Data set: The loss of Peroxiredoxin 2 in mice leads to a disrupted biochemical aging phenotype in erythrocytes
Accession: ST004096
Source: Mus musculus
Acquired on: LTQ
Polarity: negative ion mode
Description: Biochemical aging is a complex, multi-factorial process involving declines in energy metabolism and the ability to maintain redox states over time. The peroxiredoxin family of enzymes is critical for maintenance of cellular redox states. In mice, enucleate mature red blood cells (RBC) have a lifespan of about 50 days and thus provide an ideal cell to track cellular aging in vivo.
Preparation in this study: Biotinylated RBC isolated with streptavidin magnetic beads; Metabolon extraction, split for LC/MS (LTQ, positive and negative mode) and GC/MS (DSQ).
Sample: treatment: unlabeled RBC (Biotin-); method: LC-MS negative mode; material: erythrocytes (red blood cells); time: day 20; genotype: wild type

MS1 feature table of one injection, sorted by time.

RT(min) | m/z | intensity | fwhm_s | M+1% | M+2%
2.91 | 238.1 | 2.4e3 | 2 | - | -
2.91 | 640.0 | 2.2e3 | 2 | 39 | -
2.91 | 422.1 | 2.1e3 | 3 | - | -
2.91 | 655.9 | 1.2e3 | 3 | - | -
2.91 | 224.1 | 1.2e3 | 3 | - | -
2.91 | 385.1 | 1.1e3 | 6 | - | -
2.91 | 362.1 | 9.5e2 | 9 | - | -
2.91 | 860.7 | 9.2e2 | 4 | - | -
2.92 | 360.1 | 1.6e3 | 4 | 29 | -
2.92 | 293.3 | 1.4e3 | 5 | - | -
2.93 | 178.1 | 8.5e3 | 2 | - | -
2.93 | 191.1 | 2.9e3 | 3 | - | -
2.93 | 365.8 | 2.5e3 | 4 | - | -
2.93 | 502.6 | 1.5e3 | 2 | - | -
2.93 | 504.5 | 1.3e3 | 2 | - | -
2.94 | 241.2 | 3.9e3 | 3 | - | -
2.94 | 413.2 | 2.8e3 | 3 | 31 | -
2.94 | 204.1 | 2.0e3 | 3 | - | -
2.94 | 412.1 | 1.1e3 | 5 | - | -
2.94 | 225.3 | 1.0e3 | 7 | - | -
2.94 | 144.4 | 3.8e3 | 4 | - | -
2.94 | 559.4 | 3.7e3 | 2 | 45 | -
2.96 | 242.6 | 2.5e3 | 8 | - | -
2.97 | 373.4 | 1.8e3 | 4 | - | -
2.97 | 287.0 | 1.0e3 | 5 | - | -
2.98 | 228.9 | 7.7e3 | 12 | - | -
2.98 | 252.5 | 1.3e3 | 5 | - | -
2.98 | 272.4 | 1.4e3 | 4 | - | -
2.98 | 313.1 | 9.5e2 | 4 | - | -
2.99 | 189.1 | 3.8e3 | 2 | - | -
2.99 | 388.6 | 9.5e2 | 5 | - | -
3.00 | 230.0 | 1.7e3 | 11 | - | -
3.00 | 300.4 | 1.1e3 | 3 | - | -
3.00 | 549.5 | 9.5e2 | 4 | - | -
3.01 | 338.4 | 1.1e3 | 12 | - | -
3.01 | 334.6 | 2.3e3 | 10 | 32 | -
3.01 | 250.2 | 1.6e3 | 6 | - | -
3.02 | 329.5 | 1.2e3 | 7 | - | -
3.02 | 328.2 | 1.1e3 | 2 | - | -
3.03 | 250.9 | 3.4e3 | 10 | - | -
